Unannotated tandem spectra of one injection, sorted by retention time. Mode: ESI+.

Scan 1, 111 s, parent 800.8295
280.097[1000],
281.101[54],
283.105[177],
345.076[133],
363.087[56],
410.155[112],
410.655[55],
540.212[320],
540.714[182],
541.213[77],
605.191[55]

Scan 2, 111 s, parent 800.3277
280.097[1000],
281.100[65],
283.106[96],
345.077[91],
363.088[40],
410.155[101],
410.656[44],
540.212[247],
540.713[175],
541.214[78]

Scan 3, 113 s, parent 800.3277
280.097[1000],
281.100[64],
283.106[90],
345.076[57],
410.154[93],
410.657[49],
540.212[245],
540.714[150],
541.213[58]

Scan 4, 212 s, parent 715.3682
84.960[45],
249.089[69],
295.096[837],
296.099[113],
313.107[1000],
314.111[121],
331.118[623],
332.121[68],
505.232[637],
506.237[210],
523.243[201]

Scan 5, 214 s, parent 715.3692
84.960[47],
249.091[51],
267.103[55],
285.111[54],
295.097[991],
296.100[126],
313.107[1000],
314.113[123],
331.118[566],
332.122[74],
505.233[685],
506.235[174],
523.244[246],
524.246[63]

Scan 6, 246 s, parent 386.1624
70.065[49],
120.081[69],
140.068[87],
245.127[66],
264.102[1000],
265.105[53],
283.075[135],
301.087[111],
319.098[71]

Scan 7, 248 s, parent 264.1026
70.065[46],
91.054[62],
120.080[55],
138.058[47],
169.056[64],
199.064[62],
219.092[141],
264.103[1000]

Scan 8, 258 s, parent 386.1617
120.081[54],
140.067[46],
245.127[68],
264.102[1000],
265.104[62],
283.076[146],
301.085[132],
319.098[65]

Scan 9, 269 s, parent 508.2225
264.102[331],
267.110[1000],
386.164[42]

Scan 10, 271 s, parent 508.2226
264.102[423],
267.110[1000],
268.114[51]

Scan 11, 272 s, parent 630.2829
264.102[1000],
265.104[60],
386.162[285],
386.664[138]

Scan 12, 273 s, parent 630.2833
264.102[1000],
265.105[52],
386.162[245],
386.664[116],
387.165[49]

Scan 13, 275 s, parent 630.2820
264.102[1000],
265.105[82],
386.162[272],
386.664[128]

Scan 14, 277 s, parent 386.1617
120.080[79],
138.057[45],
140.069[47],
217.134[45],
245.128[65],
264.102[1000],
265.106[41],
283.075[143],
301.086[110],
319.097[68]

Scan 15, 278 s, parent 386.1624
70.064[48],
120.081[84],
140.067[67],
245.128[149],
264.102[1000],
265.104[60],
283.075[176],
301.087[155],
319.098[86]

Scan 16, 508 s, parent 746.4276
264.135[1000],
265.138[157],
282.146[48],
505.280[121],
506.282[53]

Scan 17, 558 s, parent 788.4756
278.151[1000],
279.154[170],
533.312[153],
534.315[57]

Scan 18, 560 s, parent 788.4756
278.151[1000],
279.154[172],
533.312[154],
534.315[51]

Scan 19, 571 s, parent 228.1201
140.037[196],
158.048[173],
208.108[487],
217.114[1000]

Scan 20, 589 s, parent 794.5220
280.167[1000],
281.171[181],
298.179[54],
537.345[174],
538.346[62]

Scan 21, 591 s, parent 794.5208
280.168[1000],
281.171[162],
298.180[46],
537.345[156],
538.349[57]

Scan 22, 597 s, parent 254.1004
144.081[172],
172.076[68],
173.083[1000],
174.088[58],
184.076[223],
186.091[118],
198.091[165],
212.108[49]

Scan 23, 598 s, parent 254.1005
144.081[173],
145.088[42],
172.076[66],
173.083[1000],
174.089[60],
184.076[288],
186.091[111],
198.092[166],
212.106[44]

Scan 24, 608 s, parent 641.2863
119.086[402],
161.096[48],
166.040[272],
175.043[112],
227.083[44],
233.075[725],
236.089[87],
242.083[113],
300.113[556],
301.117[63],
367.151[95],
434.185[1000],
434.687[591],
435.189[177],
435.690[40],
641.287[76]

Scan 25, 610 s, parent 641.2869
119.086[456],
120.090[57],
166.039[237],
175.044[130],
233.075[678],
236.089[49],
242.082[100],
300.113[582],
367.148[75],
434.186[1000],
434.687[549],
435.189[141],
435.688[62],
641.290[62]

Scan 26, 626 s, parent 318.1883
173.083[249],
174.087[36],
186.091[256],
187.098[76],
200.107[49],
228.137[42],
256.264[235],
257.267[101],
270.186[90],
316.285[240],
318.189[1000]

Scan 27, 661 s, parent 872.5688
306.183[1000],
307.186[186],
324.194[44],
589.375[186],
590.379[77]

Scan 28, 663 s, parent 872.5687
306.183[1000],
307.186[197],
324.194[40],
589.376[183],
590.379[76]

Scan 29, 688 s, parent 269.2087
98.984[71],
118.921[191],
136.931[739],
144.080[120],
154.941[212],
159.068[409],
160.075[55],
172.076[149],
172.953[87],
173.083[575],
184.076[171],
186.092[104],
192.958[103],
198.091[153],
199.097[57],
210.968[62],
228.979[59],
269.209[1000]

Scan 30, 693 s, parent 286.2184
144.081[46],
145.087[15],
173.084[323],
174.088[77],
186.092[127],
187.098[46],
200.107[22],
286.219[1000]

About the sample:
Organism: Burkholderia
Instrument: impact
Treatment: untreated control
Extract: ethyl acetate
Time: 48 h
Medium: LB
Strain: Burkholderia ambifaria H14274
Title: Burkholderia trimethoprim LB
Tags: Burkholderia, Trimethoprim
Repository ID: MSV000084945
